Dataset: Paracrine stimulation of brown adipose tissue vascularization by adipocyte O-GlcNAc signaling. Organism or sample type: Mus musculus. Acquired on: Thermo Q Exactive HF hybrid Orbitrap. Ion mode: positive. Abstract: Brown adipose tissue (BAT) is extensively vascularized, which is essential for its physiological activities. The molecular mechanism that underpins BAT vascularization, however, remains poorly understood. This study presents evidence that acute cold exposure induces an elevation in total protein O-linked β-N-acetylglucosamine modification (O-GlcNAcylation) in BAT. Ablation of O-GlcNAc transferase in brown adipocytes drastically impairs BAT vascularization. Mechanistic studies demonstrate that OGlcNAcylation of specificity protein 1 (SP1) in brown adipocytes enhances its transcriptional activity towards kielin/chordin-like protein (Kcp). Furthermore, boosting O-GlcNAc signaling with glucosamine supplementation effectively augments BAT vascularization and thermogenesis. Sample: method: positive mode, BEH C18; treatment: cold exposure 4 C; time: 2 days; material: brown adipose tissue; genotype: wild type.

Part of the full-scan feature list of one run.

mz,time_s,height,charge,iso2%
110.0272,38,4.5e6,-,-
273.0186,38,4.5e6,-,-
231.0647,38,4.3e6,-,-
539.0230,38,4.0e6,-,-
773.0772,38,3.8e6,1,21
414.0073,38,3.3e6,-,-
160.0973,38,3.1e6,-,-
201.0543,38,2.7e6,-,-
345.0780,38,2.0e6,-,-
648.0632,38,1.3e6,-,-
400.0292,38,1.3e6,-,-
481.0947,38,1.2e6,-,-
173.0431,38,1.2e6,-,-
273.1195,38,1.2e6,-,-
664.0376,38,1.2e6,-,-
331.0700,38,1.1e6,-,-
162.6834,38,1.0e6,-,-
161.5450,38,9.9e5,-,-
288.9924,38,9.8e5,-,-
522.1215,38,9.4e5,-,-
303.9481,38,8.4e5,-,-
276.1078,38,8.4e5,-,-
789.0510,38,8.2e5,-,-
541.0193,38,7.9e5,-,-
103.0391,38,7.5e5,-,-
162.6813,38,6.8e5,-,-
416.0036,38,6.7e5,-,-
87.0555,38,6.7e5,-,-
239.1062,38,6.1e5,-,-
606.1094,38,5.8e5,-,-
339.9997,38,5.2e5,-,-
389.1320,38,4.6e5,-,-
290.1459,38,4.5e5,-,-
128.9983,38,3.9e5,-,-
216.0634,39,4.1e6,1,-
245.0803,39,3.6e6,-,-
74.0602,39,3.5e6,-,-
501.0668,39,3.2e6,-,-
376.0513,39,2.1e6,-,-
132.0657,39,2.0e6,-,-
626.0810,39,1.9e6,1,18
253.0325,39,1.5e6,-,-
272.0893,39,1.5e6,-,-
465.0994,39,1.1e6,-,-
751.0951,39,1.1e6,-,-
76.0758,39,1.1e6,-,-
142.0266,39,1.1e6,-,-
101.0711,39,9.7e5,-,-
234.1087,39,6.5e5,-,-
503.0625,39,6.1e5,-,-
620.1242,39,5.8e5,-,-
403.0109,39,5.3e5,-,-
127.0192,39,5.0e5,-,-
207.0979,39,4.7e5,-,-
248.0879,39,4.6e5,-,-
142.0478,39,4.5e5,-,-
428.9630,39,4.4e5,-,-
109.0286,39,3.6e5,-,-
166.0535,39,5.2e6,-,-
156.0424,39,5.1e6,-,-
159.0768,39,4.9e6,-,-
193.1550,39,4.4e6,-,-
273.0751,39,2.6e6,-,-
523.1054,39,2.3e6,-,-
88.0395,39,2.1e6,-,-
495.1102,39,1.0e6,-,-
210.9599,39,9.7e5,-,-
648.1194,39,8.6e5,-,-
170.0426,39,7.8e5,-,-
191.0665,39,6.6e5,-,-
181.0709,39,5.3e5,-,-
288.0748,39,4.4e5,-,-
158.0407,39,3.7e5,-,-
149.0577,39,3.7e5,-,-
270.1188,39,3.6e5,-,-
259.0595,40,3.4e6,-,-
263.1966,40,2.4e6,-,-
219.1705,40,1.8e6,-,-
192.1233,40,1.8e6,-,-
116.0344,40,1.6e6,-,-
177.0873,40,1.5e6,-,-
489.1154,40,1.2e6,-,-
509.0897,40,1.1e6,-,-
262.1034,40,1.0e6,-,-
108.0115,40,8.3e5,-,-
447.0680,40,6.9e5,-,-
186.0546,40,6.7e5,-,-
83.0217,40,6.6e5,-,-
263.0739,40,6.4e5,-,-
634.1035,40,4.6e5,-,-
198.0975,40,3.8e5,-,-
263.1463,40,3.9e6,-,-
235.0926,40,1.6e6,-,-
154.0589,40,1.4e6,-,-
170.0328,40,1.0e6,-,-
129.0660,40,5.9e5,-,-
229.0882,41,4.6e6,2,-
205.0822,41,3.9e6,-,-
102.0915,41,3.9e6,-,-
70.0653,41,3.2e6,-,-
148.1334,41,3.0e6,-,-
214.0515,41,2.5e6,-,-
144.0658,41,2.5e6,-,-
187.1080,41,2.5e6,-,-
219.0978,41,1.6e6,-,-
123.0528,41,1.4e6,-,-
104.0708,41,1.4e6,-,-
427.0955,41,1.3e6,-,-
245.0611,41,1.2e6,-,-
355.1106,41,1.2e6,-,-
191.1029,41,1.2e6,-,-
245.1134,41,1.2e6,-,-
137.0426,41,9.4e5,-,-
222.0974,41,8.2e5,-,-
194.1033,41,8.0e5,-,-
233.1497,41,8.0e5,-,-
282.1196,41,7.9e5,-,-
181.1080,41,7.9e5,-,-
74.0238,41,7.7e5,-,-
131.0108,41,7.5e5,-,-
85.0285,41,7.3e5,-,-
138.0537,41,7.3e5,-,-
276.1190,41,7.2e5,-,-
146.0814,41,6.9e5,-,-
141.0660,41,6.6e5,-,-
101.0406,41,6.0e5,-,-
80.0496,41,6.0e5,-,-
277.1032,41,5.7e5,-,-
260.1242,41,5.5e5,-,-
159.0515,41,5.4e5,-,-
217.1185,41,5.0e5,-,-
201.0874,41,4.7e5,-,-
361.2082,41,4.7e5,-,-
216.6266,41,4.6e5,-,-
375.2240,41,4.2e5,-,-
272.1717,41,3.9e5,-,-
121.0128,41,3.4e5,-,-
238.0136,42,5.1e6,-,-
324.0591,42,3.8e6,1,-
385.1290,42,3.6e6,-,-
169.0359,42,3.4e6,-,-
175.1080,42,3.0e6,-,-
75.0442,42,2.8e6,-,-
203.1394,42,2.6e6,1,-
93.0548,42,2.5e6,-,-
173.0924,42,2.3e6,-,-
212.0590,42,2.2e6,-,-
321.2020,42,2.0e6,1,-
223.1423,42,1.9e6,-,-
144.1022,42,1.8e6,-,-
186.1062,42,1.8e6,-,-
176.1396,42,1.8e6,-,-
189.1237,42,1.4e6,-,-
166.0865,42,1.3e6,-,-
170.0656,42,1.3e6,-,-
268.1041,42,1.3e6,-,-
188.1159,42,1.2e6,-,-
158.1178,42,1.1e6,-,-
254.0694,42,1.0e6,-,-
292.1755,42,9.4e5,-,-
136.0620,42,9.1e5,-,-
449.0742,42,8.6e5,-,-
168.0658,42,8.3e5,-,-
284.0990,42,7.9e5,-,-
148.0970,42,7.8e5,-,-
174.1604,42,7.2e5,-,-
205.1184,42,7.0e5,-,-
263.0875,42,6.7e5,-,-
193.5701,42,6.7e5,-,-
276.1442,42,6.4e5,-,-
270.1449,42,5.9e5,-,-
192.0870,42,5.6e5,-,-
252.1087,42,5.2e5,-,-
233.1133,42,5.2e5,-,-
145.0498,42,5.1e5,-,-
268.0518,42,5.0e5,-,-
226.1052,42,4.5e5,-,-
179.1287,42,4.3e5,-,-
117.0678,42,4.2e5,-,-
247.1767,42,4.0e5,-,-
306.1294,42,3.9e5,-,-
130.0977,42,3.8e5,-,-
405.2092,42,3.8e5,-,-
226.1552,42,3.7e5,-,-
202.6292,42,3.3e5,-,-
113.0347,42,4.6e6,-,-
243.1011,42,4.4e6,1,27
138.0430,42,2.2e6,-,-
245.0769,42,1.2e6,-,-
123.0529,42,1.2e6,-,-
254.1249,42,1.1e6,-,-
213.1236,42,1.0e6,-,-
194.1179,42,9.5e5,-,-
241.1548,42,7.8e5,-,-
239.1029,42,6.3e5,-,-
199.0466,42,5.1e5,-,-
246.1450,42,4.9e5,-,-
273.0843,42,4.9e5,-,-
267.0588,42,4.8e5,-,-
139.0502,42,4.7e5,-,-
